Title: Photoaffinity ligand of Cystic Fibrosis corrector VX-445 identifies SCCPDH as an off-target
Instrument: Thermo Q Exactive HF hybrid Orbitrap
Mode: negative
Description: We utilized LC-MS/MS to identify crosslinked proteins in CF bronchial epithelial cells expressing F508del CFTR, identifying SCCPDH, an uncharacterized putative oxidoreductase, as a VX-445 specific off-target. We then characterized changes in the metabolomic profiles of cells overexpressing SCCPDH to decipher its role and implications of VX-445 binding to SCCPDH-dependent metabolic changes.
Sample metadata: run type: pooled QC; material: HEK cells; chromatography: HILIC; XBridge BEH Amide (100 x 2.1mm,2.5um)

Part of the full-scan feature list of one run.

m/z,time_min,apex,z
259.001,5.71,4.8e4,-
293.049,5.71,3.5e4,-
225.061,5.71,9.7e4,-
71.014,5.71,4.7e4,-
132.867,5.72,1.2e5,-
269.088,5.72,8.0e4,-
146.938,5.72,3.6e4,-
161.045,5.73,3.7e4,-
217.030,5.73,7.3e4,-
134.864,5.74,8.8e4,-
113.024,5.74,3.3e4,-
215.033,5.74,2.3e5,-
102.957,5.74,3.0e4,-
190.928,5.74,5.9e4,-
242.052,5.75,3.5e4,-
226.994,5.75,3.1e4,-
289.102,5.77,3.8e4,1
291.008,5.78,4.5e4,-
209.004,5.78,3.1e4,-
174.956,5.82,4.4e4,-
264.028,5.89,3.5e4,1
146.965,5.89,3.5e4,-
171.946,5.89,4.1e4,-
360.130,5.89,3.5e4,-
383.123,5.90,1.5e5,1
170.991,5.90,3.5e4,-
405.017,5.90,3.1e4,-
172.957,5.92,3.9e4,-
316.042,5.92,1.3e5,1
157.011,5.92,4.2e4,-
384.029,5.93,1.1e5,1
129.975,5.93,5.5e4,-
124.121,5.93,1.7e5,-
452.017,5.93,8.6e4,1
520.004,5.94,6.4e4,1
587.992,5.95,5.5e4,1
668.023,5.96,3.1e4,-
655.980,5.96,5.4e4,-
723.968,5.97,5.4e4,-
112.980,5.97,4.1e4,-
900.411,5.98,3.9e4,-
798.430,5.98,4.2e4,-
764.436,5.98,3.6e4,-
794.404,5.98,3.2e4,-
696.448,5.98,3.1e4,-
184.059,5.99,6.8e4,-
116.071,5.99,1.5e5,-
832.424,5.99,3.7e4,-
730.442,5.99,3.5e4,-
124.121,5.99,2.1e5,-
968.397,5.99,3.6e4,-
726.416,5.99,3.2e4,-
192.109,6.00,9.5e4,-
866.417,6.00,3.5e4,-
760.410,6.00,3.3e4,-
100.933,6.02,2.2e5,-
107.025,6.02,6.3e4,-
793.898,6.07,3.8e4,-
112.981,6.07,8.7e4,-
113.007,6.08,4.3e4,-
454.927,6.09,5.5e4,-
259.982,6.09,4.8e4,-
657.388,6.10,6.2e4,-
827.893,6.10,3.5e4,-
963.325,6.10,3.0e4,-
827.353,6.10,7.3e4,-
798.373,6.10,5.4e4,-
900.355,6.10,4.7e4,-
112.689,6.10,3.7e4,-
113.282,6.10,3.3e4,-
112.989,6.11,1.6e5,-
657.890,6.11,8.2e4,-
113.007,6.11,5.0e4,-
895.842,6.11,3.0e4,-
962.831,6.11,1.6e5,1
895.385,6.11,9.4e4,-
861.347,6.11,5.4e4,2
182.043,6.11,7.4e4,-
522.915,6.11,5.5e4,-
826.856,6.12,2.3e5,-
996.825,6.12,1.6e5,-
725.375,6.12,8.5e4,2
793.362,6.12,7.2e4,-
997.363,6.12,7.0e4,-
951.500,6.12,3.8e4,-
1036.329,6.12,3.2e4,-
658.891,6.12,3.1e4,-
114.989,6.12,1.9e5,-
725.410,6.12,1.1e5,-
1030.818,6.12,9.3e4,-
1031.357,6.12,5.6e4,-
250.965,6.12,4.9e4,-
866.361,6.12,4.8e4,-
1042.150,6.12,4.6e4,-
974.162,6.12,4.3e4,-
622.892,6.12,1.1e5,-
691.382,6.12,7.7e4,-
759.369,6.12,7.2e4,2
691.416,6.12,7.1e4,-
963.370,6.12,6.5e4,-
1019.486,6.12,3.7e4,-
929.333,6.12,3.7e4,2
623.394,6.12,3.2e4,-
894.844,6.12,2.0e5,-
861.390,6.12,1.1e5,-
793.398,6.12,1.1e5,-
725.944,6.12,7.8e4,-
934.348,6.12,3.5e4,-
191.994,6.13,1.9e5,-
759.403,6.13,1.0e5,-
589.969,6.13,8.4e4,-
793.933,6.13,7.5e4,-
657.956,6.13,7.4e4,-
386.006,6.13,5.0e4,-
827.857,6.13,3.5e4,-
453.993,6.13,6.2e4,-
895.341,6.13,4.9e4,-
968.342,6.13,3.5e4,-
521.914,6.14,1.1e5,-
929.378,6.14,8.9e4,-
181.976,6.14,7.4e4,-
521.981,6.14,5.2e4,-
895.880,6.14,4.1e4,-
974.498,6.14,3.5e4,-
1042.495,6.14,3.4e4,-
1002.335,6.14,3.2e4,-
827.394,6.15,1.2e5,-
759.905,6.15,3.6e4,-
114.055,6.15,1.3e5,-
730.385,6.15,5.7e4,-
861.924,6.17,6.2e4,-
657.421,6.17,3.8e4,-
866.898,6.17,3.0e4,-
832.367,6.18,5.3e4,-
696.391,6.18,3.8e4,-
112.981,6.18,6.7e4,-
929.911,6.18,4.3e4,-
764.379,6.19,5.0e4,1
798.909,6.19,3.0e4,-
79.957,6.19,4.3e4,-
735.896,6.20,6.7e4,-
871.872,6.20,3.9e4,1
134.046,6.21,8.3e4,-
126.002,6.21,7.2e4,-
803.884,6.21,6.0e4,-
463.945,6.22,1.0e5,-
531.932,6.22,9.5e4,-
599.921,6.22,8.7e4,-
667.908,6.22,7.4e4,-
126.002,6.22,6.5e4,-
215.160,6.22,1.9e5,-
395.957,6.23,1.0e5,1
152.119,6.23,6.1e4,-
623.086,6.23,3.6e4,-
555.098,6.23,4.2e4,-
487.110,6.23,3.3e4,-
327.970,6.24,8.9e4,-
163.061,6.24,3.4e4,-
419.123,6.25,3.3e4,-
115.920,6.26,8.9e4,-
295.065,6.27,4.4e4,-
271.104,6.28,6.4e4,1
394.891,6.29,3.1e4,-
244.067,6.30,3.2e4,-
269.088,6.30,4.0e4,-
217.048,6.30,1.8e5,-
219.045,6.30,6.0e4,-
115.920,6.34,1.8e5,-
115.920,6.38,2.2e5,-
134.894,6.40,4.0e4,-
115.920,6.40,2.1e5,-
113.024,6.47,4.0e4,-
217.030,6.47,7.0e4,-
119.034,6.48,4.3e4,-
215.033,6.48,2.2e5,-
71.014,6.48,4.0e4,-
101.024,6.48,3.7e4,-
242.052,6.49,5.9e4,-
161.045,6.49,4.4e4,-
192.928,6.49,3.9e4,-
115.920,6.52,1.7e5,-
293.049,6.52,3.8e4,-
118.923,6.52,4.1e4,-
514.673,6.58,3.9e4,-
115.920,6.61,1.8e5,-
134.894,6.61,4.2e4,-
115.920,6.64,1.7e5,-
211.001,6.64,7.6e4,-
129.975,6.66,4.3e4,-
469.781,6.67,4.0e4,-
134.864,6.68,5.2e4,-
261.073,6.69,3.6e4,-
132.867,6.69,8.5e4,-
235.926,6.71,1.6e5,1
132.867,6.78,7.1e4,-
190.928,6.79,7.7e4,-
146.965,6.81,5.8e4,-
325.066,6.82,4.5e4,1
303.084,6.83,1.3e5,1
115.920,6.85,1.7e5,-
